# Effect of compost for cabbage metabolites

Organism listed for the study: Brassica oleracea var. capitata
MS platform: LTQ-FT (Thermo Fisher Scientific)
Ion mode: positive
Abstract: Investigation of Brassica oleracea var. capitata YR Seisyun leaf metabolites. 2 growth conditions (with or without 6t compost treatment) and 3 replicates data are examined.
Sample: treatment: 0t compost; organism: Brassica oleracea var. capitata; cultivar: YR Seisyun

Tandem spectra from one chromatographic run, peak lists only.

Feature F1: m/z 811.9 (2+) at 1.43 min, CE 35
strong (>30%): 737.6 736.9 681.0 680.2
medium (5-30%): 1223.7 1166.6 1165.5 1164.3 1067.5 1066.5 794.1 789.5 788.8 728.5 723.6 722.8 667.1 666.3

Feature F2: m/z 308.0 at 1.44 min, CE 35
strong (>30%): 280.0 266.0 244.1 202.0
medium (5-30%): 245.1 209.1 208.0 175.1

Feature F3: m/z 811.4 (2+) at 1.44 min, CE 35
strong (>30%): 736.6 680.2
medium (5-30%): 1222.6 1166.6 1165.6 1164.6 1066.5 1065.5 794.3 793.3 788.4 737.5 723.0 681.0 666.1
weak (<5%): 801.7 722.3 666.9

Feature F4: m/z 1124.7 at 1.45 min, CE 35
strong (>30%): 1066.6 1065.6
medium (5-30%): 1106.7 1105.7 995.7 994.6
weak (<5%): 1096.7 1095.6 1038.7 1037.6

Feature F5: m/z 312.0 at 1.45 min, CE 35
strong (>30%): 284.0 269.9 248.0 246.1
medium (5-30%): 283.1 247.1 245.4 211.1 210.1 206.1 204.1 177.1
weak (<5%): 269.2 249.0 209.0 208.1

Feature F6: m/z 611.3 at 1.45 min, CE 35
strong (>30%): 449.2 448.2 398.3 397.3
medium (5-30%): 579.3 578.2 450.2 437.2 436.3 399.2 369.2 368.2 366.3 365.3 236.2 196.2 195.1
weak (<5%): 593.3

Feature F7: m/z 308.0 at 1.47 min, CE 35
strong (>30%): 280.0 265.9 244.0
medium (5-30%): 245.1 209.2 208.2 202.1 175.1

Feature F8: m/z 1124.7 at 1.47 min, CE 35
strong (>30%): 1066.7 1065.7
medium (5-30%): 1106.7 1105.8 995.6
weak (<5%): 1038.6 994.6

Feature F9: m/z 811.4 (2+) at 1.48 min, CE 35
strong (>30%): 736.7 680.1
medium (5-30%): 1221.7 1165.6 1164.6 1066.4 1065.5 801.7 794.0 788.6 787.9 737.5 722.7 680.9 666.1
weak (<5%): 1222.6 793.3 728.1

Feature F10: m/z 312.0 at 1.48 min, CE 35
strong (>30%): 284.1 270.0 248.1 246.0
medium (5-30%): 247.1 211.2 206.0 204.0
weak (<5%): 249.1 210.2 179.1 177.0

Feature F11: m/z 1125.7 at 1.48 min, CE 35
strong (>30%): 1067.7 1066.8
medium (5-30%): 1107.7 1106.7 1065.6 996.7
weak (<5%): 1097.7 1039.8 995.5

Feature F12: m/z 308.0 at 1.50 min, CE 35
strong (>30%): 280.0 265.9 244.0
medium (5-30%): 245.0 209.2 208.1 202.0 175.0
weak (<5%): 180.1

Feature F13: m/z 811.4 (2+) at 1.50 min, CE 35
strong (>30%): 788.1 737.0 736.3 680.1
medium (5-30%): 1222.6 1221.6 1165.6 1164.5 1066.5 1065.5 994.5 801.7 794.1 793.2 788.9 722.7 681.1 666.1

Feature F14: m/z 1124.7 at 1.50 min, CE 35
strong (>30%): 1066.6 1065.7
medium (5-30%): 1106.7 1105.8 995.6 994.6
weak (<5%): 1096.6 1038.6 1037.6

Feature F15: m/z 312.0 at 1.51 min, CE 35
strong (>30%): 284.0 269.9 246.0
medium (5-30%): 283.0 248.1 247.2 211.1 206.0 204.0 177.1
weak (<5%): 249.2 242.1 210.1 209.1

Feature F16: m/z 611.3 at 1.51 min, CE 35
strong (>30%): 578.3 449.2 448.2 398.3 397.3
medium (5-30%): 579.3 450.2 437.1 436.2 399.3 369.2 368.2 366.3 365.2 236.3 196.2 195.1
weak (<5%): 593.2

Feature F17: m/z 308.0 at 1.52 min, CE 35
strong (>30%): 280.0 266.0 244.0 202.0
medium (5-30%): 245.1 209.2 208.1 174.9
weak (<5%): 238.0

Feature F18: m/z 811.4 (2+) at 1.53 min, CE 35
strong (>30%): 736.6 680.5
medium (5-30%): 1221.7 1165.6 1164.5 1065.4 793.6 788.5 787.8 737.4 722.6 679.8 666.1
weak (<5%): 1222.7 1066.5 994.4 801.7 727.8

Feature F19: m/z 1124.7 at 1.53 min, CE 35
strong (>30%): 1066.6 1065.7
medium (5-30%): 1106.7 1105.7 995.6 994.6
weak (<5%): 1096.7 1038.7

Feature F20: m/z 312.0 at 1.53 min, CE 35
strong (>30%): 284.0 269.8 248.0 246.1
medium (5-30%): 283.2 247.1 211.1 209.1 206.0 203.9 176.9
weak (<5%): 249.1 210.1 179.0

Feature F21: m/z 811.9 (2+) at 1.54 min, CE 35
strong (>30%): 788.6 737.6 736.8 680.3
medium (5-30%): 1222.8 1166.6 1165.6 1164.6 1066.5 802.2 794.1 789.5 728.3 723.5 722.8 681.0 666.9 666.2

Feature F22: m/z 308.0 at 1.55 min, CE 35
strong (>30%): 280.0 266.0 244.0
medium (5-30%): 245.2 209.2 208.1 202.1 175.1
weak (<5%): 180.1

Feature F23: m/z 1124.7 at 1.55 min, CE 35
strong (>30%): 1066.7 1065.7
medium (5-30%): 1106.7 1105.7 995.7 994.7
weak (<5%): 1096.6 1038.6

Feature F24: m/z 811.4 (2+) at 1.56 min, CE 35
strong (>30%): 737.0 736.4 680.5
medium (5-30%): 1222.7 1221.7 1166.6 1165.5 1164.5 1066.5 1065.6 793.7 788.3 737.9 723.6 722.8 679.8 666.1
weak (<5%): 789.0

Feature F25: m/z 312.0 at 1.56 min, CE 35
strong (>30%): 284.0 270.0 248.0 246.1
medium (5-30%): 283.2 269.1 249.1 247.1 245.3 211.2 210.2 206.0 204.1 177.0
weak (<5%): 209.1 208.2

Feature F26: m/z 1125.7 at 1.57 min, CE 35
strong (>30%): 1067.6 1066.6
medium (5-30%): 1107.7 1106.6 996.6
weak (<5%): 1097.7 1039.7 995.6

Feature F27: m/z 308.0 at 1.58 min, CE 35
strong (>30%): 280.1 265.9 244.1 202.0
medium (5-30%): 245.0 209.2 208.1 175.0
weak (<5%): 238.1 180.1

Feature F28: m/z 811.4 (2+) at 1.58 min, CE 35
strong (>30%): 736.6 680.1
medium (5-30%): 1221.6 1165.5 1164.5 1065.4 793.2 788.2 737.4 723.2 722.4 681.0 666.1
weak (<5%): 1222.6 994.5 801.7 794.0 727.7

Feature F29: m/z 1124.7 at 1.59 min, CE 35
strong (>30%): 1066.7 1065.7
medium (5-30%): 1106.7 1105.7 995.6 994.6
weak (<5%): 1096.8 1038.7 1037.6

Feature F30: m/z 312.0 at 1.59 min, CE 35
strong (>30%): 284.0 270.0 248.1 246.1
medium (5-30%): 283.2 247.1 211.1 210.1 206.1 204.0 177.0
weak (<5%): 269.1 249.1 245.1 209.1 205.2 179.0

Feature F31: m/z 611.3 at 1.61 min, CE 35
strong (>30%): 449.2 448.2 398.3 397.3
medium (5-30%): 579.4 578.2 450.3 437.2 436.2 399.3 369.3 368.3 366.2 365.2 236.2 196.1 195.2
weak (<5%): 237.3

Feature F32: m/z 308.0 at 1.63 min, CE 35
strong (>30%): 280.0 266.0 244.1
medium (5-30%): 245.1 209.2 208.1 202.0 175.0
weak (<5%): 238.0

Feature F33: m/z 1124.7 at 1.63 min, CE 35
strong (>30%): 1066.6 1065.7
medium (5-30%): 1106.6 1105.7 995.6
weak (<5%): 1096.7 1038.6 994.6

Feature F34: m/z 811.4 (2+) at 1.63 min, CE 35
strong (>30%): 737.0 736.3 680.5
medium (5-30%): 1222.7 1221.6 1165.6 1164.5 1066.6 1065.5 793.8 792.9 788.9 788.2 728.2 722.7 679.8 667.0 666.1

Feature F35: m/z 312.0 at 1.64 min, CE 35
strong (>30%): 284.0 270.0 248.1 246.1
medium (5-30%): 283.0 269.3 247.1 245.2 210.2 206.1 203.9 177.1
weak (<5%): 249.2 211.2 209.1

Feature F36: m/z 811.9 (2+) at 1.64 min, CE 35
strong (>30%): 737.5 736.8 680.3
medium (5-30%): 1222.6 1166.6 1165.6 1164.5 1066.5 802.2 794.1 788.6 723.0 681.1 666.3
weak (<5%): 1065.5 995.5 793.3 728.5

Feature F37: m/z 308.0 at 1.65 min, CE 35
strong (>30%): 280.1 266.0 244.0
medium (5-30%): 245.0 209.1 208.1 202.1 175.1

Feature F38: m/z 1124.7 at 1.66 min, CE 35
strong (>30%): 1066.6 1065.7
medium (5-30%): 1106.7 1105.6 995.6 994.6
weak (<5%): 1095.6 1038.6 1037.7

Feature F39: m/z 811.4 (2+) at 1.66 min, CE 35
strong (>30%): 737.0 736.3 680.2
medium (5-30%): 1222.6 1166.5 1165.6 1164.6 1066.5 1065.4 793.7 789.1 788.3 722.7 680.9 666.1
weak (<5%): 994.6 728.4 723.4

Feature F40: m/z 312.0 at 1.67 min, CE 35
strong (>30%): 283.9 270.0 248.1 246.1
medium (5-30%): 247.1 245.4 211.2 206.1 204.0 177.0
weak (<5%): 269.1 249.1 210.1 209.2 208.3

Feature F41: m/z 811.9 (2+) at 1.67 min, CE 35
strong (>30%): 737.6 736.8 680.4
medium (5-30%): 1222.6 1166.5 1165.5 1164.6 1066.5 793.7 789.0 788.4 728.3 723.6 722.9 666.3
weak (<5%): 995.5 802.6 667.1

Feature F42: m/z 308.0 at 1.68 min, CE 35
strong (>30%): 280.0 265.9 244.0
medium (5-30%): 245.2 209.2 208.1 202.0 175.0
weak (<5%): 238.0 180.1

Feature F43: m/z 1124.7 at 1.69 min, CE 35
strong (>30%): 1066.6 1065.7
medium (5-30%): 1106.6 1105.7 995.6 994.6
weak (<5%): 1096.8 1038.6

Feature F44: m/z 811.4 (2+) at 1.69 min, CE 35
strong (>30%): 736.6 680.1
medium (5-30%): 1222.6 1221.6 1165.6 1164.5 1066.5 1065.5 794.1 793.3 788.6 787.8 737.5 722.7 681.0 666.0
weak (<5%): 994.5 802.0

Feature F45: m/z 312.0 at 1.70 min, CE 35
strong (>30%): 284.0 270.0 248.0 246.1
medium (5-30%): 283.2 269.2 247.1 245.3 211.1 210.1 206.0 204.0 176.8
weak (<5%): 249.1 242.1 209.1 208.1 205.0

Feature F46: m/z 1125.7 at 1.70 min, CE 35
strong (>30%): 1067.6 1066.6
medium (5-30%): 1107.7 1106.6 1065.8 996.6
weak (<5%): 1097.6 1039.6 1038.6 995.7

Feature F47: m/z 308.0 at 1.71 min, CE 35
strong (>30%): 280.0 265.9 244.0
medium (5-30%): 245.2 209.1 208.1 202.0 175.1
weak (<5%): 180.1

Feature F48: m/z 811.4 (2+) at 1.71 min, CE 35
strong (>30%): 736.6 680.1
medium (5-30%): 1222.6 1221.6 1165.6 1164.5 1065.4 793.2 788.2 737.4 722.6 681.1 666.1
weak (<5%): 1066.5 801.9 794.1 727.6 666.9

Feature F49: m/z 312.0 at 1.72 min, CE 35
strong (>30%): 284.0 270.0 248.1 246.1
medium (5-30%): 283.0 269.1 247.2 245.4 211.2 210.1 206.0 204.0 177.1
weak (<5%): 249.1 242.0 209.2 208.0 179.1

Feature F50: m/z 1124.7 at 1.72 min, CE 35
strong (>30%): 1066.6 1065.6
medium (5-30%): 1106.6 1105.6 995.7 994.6
weak (<5%): 1096.8 1038.7 1037.8

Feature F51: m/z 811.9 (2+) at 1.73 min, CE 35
strong (>30%): 737.6 736.8 680.3
medium (5-30%): 1222.6 1166.6 1165.6 1164.6 1066.5 802.2 793.7 789.1 788.4 728.1 722.9 680.9 666.6
weak (<5%): 723.6 681.5

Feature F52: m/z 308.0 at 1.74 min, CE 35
strong (>30%): 280.0 266.0 244.0
medium (5-30%): 245.2 209.1 208.1 202.1 175.1
weak (<5%): 180.1

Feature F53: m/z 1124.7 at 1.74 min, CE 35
strong (>30%): 1066.6 1065.7
medium (5-30%): 1106.7 1105.7 995.6 994.6
weak (<5%): 1095.6 1038.7

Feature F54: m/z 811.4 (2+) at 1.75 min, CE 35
strong (>30%): 736.6 680.1
medium (5-30%): 1221.6 1165.6 1164.5 1065.5 793.2 788.1 737.4 722.7 680.9 666.5 665.9
weak (<5%): 1222.6 1066.5 801.8 794.0 727.8

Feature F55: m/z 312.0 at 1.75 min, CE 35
strong (>30%): 284.0 270.1 248.1 246.0
medium (5-30%): 283.2 269.1 247.1 211.1 206.0 203.9 177.1
weak (<5%): 249.1 242.0 210.1 209.2 208.2 205.1

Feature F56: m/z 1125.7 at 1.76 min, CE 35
strong (>30%): 1107.7 1067.6 1066.7
medium (5-30%): 1106.6 1097.8 1066.0 996.6
weak (<5%): 1039.7 995.7

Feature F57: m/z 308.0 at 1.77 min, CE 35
strong (>30%): 280.0 266.0 244.1
medium (5-30%): 245.2 209.1 208.1 202.0 175.1
weak (<5%): 238.1

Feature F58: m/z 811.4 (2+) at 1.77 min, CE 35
strong (>30%): 736.6 680.1
medium (5-30%): 1222.5 1165.6 1164.5 1065.5 793.6 788.6 787.9 737.5 723.0 722.4 681.0 666.5 665.8
weak (<5%): 1221.5 1066.5 801.6

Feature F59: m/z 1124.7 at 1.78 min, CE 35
strong (>30%): 1066.6 1065.7
medium (5-30%): 1106.6 1105.7 995.6 994.7
weak (<5%): 1096.6 1038.7

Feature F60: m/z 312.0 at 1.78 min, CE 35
strong (>30%): 283.9 270.0 246.0
medium (5-30%): 248.1 247.2 211.2 210.1 206.0 204.0 176.9
weak (<5%): 269.0 249.1 242.0 179.0

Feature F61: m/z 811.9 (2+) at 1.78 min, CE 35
strong (>30%): 737.5 736.8 680.3
medium (5-30%): 1222.6 1166.6 1165.6 1164.5 1066.5 802.2 794.2 789.1 788.3 728.6 723.1 681.0 666.5
weak (<5%): 1223.6 995.5

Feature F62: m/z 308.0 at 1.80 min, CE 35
strong (>30%): 280.0 265.9 244.0
medium (5-30%): 245.1 209.2 208.1 202.0 175.1
weak (<5%): 180.2

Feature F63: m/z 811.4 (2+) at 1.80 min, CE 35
strong (>30%): 737.0 736.3 680.5 679.8
medium (5-30%): 1222.6 1221.6 1165.6 1164.5 1065.5 994.4 801.7 794.0 793.2 788.9 788.1 727.9 722.7 666.1

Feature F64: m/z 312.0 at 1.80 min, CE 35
strong (>30%): 284.0 269.9 246.1
medium (5-30%): 283.0 249.1 248.1 247.1 211.1 206.1 204.0
weak (<5%): 245.0 241.9 210.1 209.1 177.0

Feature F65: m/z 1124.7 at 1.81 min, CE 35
strong (>30%): 1066.6 1065.7
medium (5-30%): 1106.6 1105.6 995.7 994.5
weak (<5%): 1096.7 1038.7

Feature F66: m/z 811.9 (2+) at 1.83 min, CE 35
strong (>30%): 737.5 736.8 680.2
medium (5-30%): 1222.5 1166.6 1165.6 1164.5 1066.5 802.2 793.7 789.5 788.6 728.3 723.0 681.1 666.5
weak (<5%): 1223.6 794.6

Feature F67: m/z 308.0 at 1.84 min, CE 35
strong (>30%): 280.1 266.0 244.1
medium (5-30%): 245.2 209.1 208.1 202.0 175.0
weak (<5%): 223.0 180.1

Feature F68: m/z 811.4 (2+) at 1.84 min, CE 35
strong (>30%): 736.7 680.2
medium (5-30%): 1222.7 1221.7 1165.5 1164.6 1065.5 793.3 788.5 787.8 737.5 723.1 681.0 666.3
weak (<5%): 1166.6 1066.6 794.2 728.5

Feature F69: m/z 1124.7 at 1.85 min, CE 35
strong (>30%): 1066.6 1065.7
medium (5-30%): 1106.6 1105.7 995.6 994.6
weak (<5%): 1096.7 1095.9 1038.6 1037.6

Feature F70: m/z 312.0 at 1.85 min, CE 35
strong (>30%): 284.0 270.0 248.0 246.1
medium (5-30%): 283.0 247.1 245.2 211.1 206.0 204.1 177.0
weak (<5%): 269.1 249.1 210.1 209.1

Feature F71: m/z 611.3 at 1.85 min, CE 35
strong (>30%): 578.2 449.2 448.2 398.3 397.3
medium (5-30%): 593.2 579.3 450.2 437.2 436.2 399.3 369.2 368.2 366.3 365.3 236.2 196.2 195.1

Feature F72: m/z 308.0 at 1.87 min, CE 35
strong (>30%): 280.0 265.9 244.0
medium (5-30%): 245.1 209.2 208.2 202.0 175.1

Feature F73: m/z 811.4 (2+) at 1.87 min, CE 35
strong (>30%): 736.7 680.2
medium (5-30%): 1222.6 1221.8 1165.6 1164.6 1066.6 793.3 788.9 788.3 737.4 722.7 681.0 666.1
weak (<5%): 1166.6 738.0 728.7 667.0

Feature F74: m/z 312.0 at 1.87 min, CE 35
strong (>30%): 284.0 269.9 246.1
medium (5-30%): 283.1 248.2 247.1 245.1 211.1 210.1 205.9 204.0 177.0
weak (<5%): 282.1 242.1 209.1
